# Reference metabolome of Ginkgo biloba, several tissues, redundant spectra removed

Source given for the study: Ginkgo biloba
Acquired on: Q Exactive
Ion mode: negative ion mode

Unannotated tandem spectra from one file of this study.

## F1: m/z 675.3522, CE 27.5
**Abundant (20-100%)** 59.0124, 78.9576, 152.9948
**Less abundant (5-20%)** 61.9869, 143.0698, 169.0445, 247.8430, 277.2160, 565.1494

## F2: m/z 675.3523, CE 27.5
**Abundant (20-100%)** 59.0124, 78.9578, 80.9639, 94.9237, 119.0491, 144.0976, 152.0971, 166.1405, 169.1185, 171.1022, 182.9328, 249.1862, 529.3595

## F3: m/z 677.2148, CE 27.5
**Abundant (20-100%)** 59.0124, 71.0124, 89.0230, 93.0331, 101.0230, 173.0446, 179.0552, 503.1621
**Less abundant (5-20%)** 73.0280, 85.0280, 87.0073, 111.0438, 113.0231, 119.0335, 137.0232, 155.0340, 161.0448, 221.0662, 335.0999, 341.1096
**Low abundance (0-5%)** 83.0488, 99.0074, 99.0437, 143.0335, 173.0084, 323.0983

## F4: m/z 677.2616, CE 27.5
**Abundant (20-100%)** 59.0124, 595.2899
**Less abundant (5-20%)** 78.9576, 152.9949, 193.0505, 241.0120, 279.2334
**Low abundance (0-5%)** 178.0268, 192.0426

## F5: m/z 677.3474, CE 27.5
**Abundant (20-100%)** 368.2305, 577.3723, 641.3707
**Less abundant (5-20%)** 87.0550, 115.0861, 165.1022, 167.0817, 182.1288, 197.1655, 200.1399, 268.2034, 281.1978, 299.2082
**Low abundance (0-5%)** 113.0340, 129.1021, 140.0705, 155.0814, 155.1176, 183.1133, 184.1084, 578.3761, 677.3500

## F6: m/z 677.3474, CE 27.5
**Abundant (20-100%)** 368.2303, 577.3721, 641.3715
**Less abundant (5-20%)** 87.0550, 155.1176, 165.1021, 182.1286, 200.1395, 268.2033, 281.1989, 578.3732
**Low abundance (0-5%)** 59.0123, 115.0863, 129.1021, 155.0813, 167.0819, 184.1089, 197.1647, 228.1724, 299.2072, 341.1029, 577.2795, 641.1626, 677.3440

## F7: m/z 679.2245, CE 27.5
**Abundant (20-100%)** 125.0231, 305.0669
**Less abundant (5-20%)** 109.0281, 137.0233, 139.0390, 164.0111, 165.0183, 167.0340, 179.0341, 219.0656, 305.1193
**Low abundance (0-5%)** 59.0124, 111.0439, 124.0153, 166.0260, 177.0547, 221.0459, 261.0768

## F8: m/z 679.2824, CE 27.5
**Abundant (20-100%)** 59.0124, 71.0124, 73.0281, 85.0281, 89.0229, 101.0230, 113.0230, 125.0231, 145.0495, 149.0960, 161.0444, 179.0553, 221.0663, 247.0821, 367.1247, 409.1359, 469.1564, 619.2607
**Less abundant (5-20%)** 83.0124, 87.0073, 97.0281, 99.0075, 119.0336, 131.0337, 143.0338, 159.0292, 265.0928, 269.0093

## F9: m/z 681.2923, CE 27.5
**Abundant (20-100%)** 59.0124

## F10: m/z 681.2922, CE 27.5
**Abundant (20-100%)** 59.0124

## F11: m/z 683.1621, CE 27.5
**Abundant (20-100%)** 72.9917, 133.0283, 135.0440, 163.1118, 179.0341
**Less abundant (5-20%)** 134.0361, 177.0186, 178.0264, 189.0913, 193.1228, 221.1178, 251.0923, 269.0817, 283.1191, 313.0717, 325.0931, 357.1194
**Low abundance (0-5%)** 105.0329, 109.0643, 121.0283, 137.0232, 147.0439, 165.1274, 237.1131

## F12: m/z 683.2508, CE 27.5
**Abundant (20-100%)** 647.3291, 683.2469
**Less abundant (5-20%)** 59.0125, 71.0122, 121.0282, 136.0151, 151.0021, 151.0386, 153.0182, 180.0415, 193.0490, 195.0641, 403.1362, 417.1169, 653.2325
**Low abundance (0-5%)** 61.9868, 89.0227, 125.0230, 137.0233, 139.0384, 152.0105, 162.0313, 179.0336, 192.0410, 275.0922, 415.1369, 419.1305, 623.2325
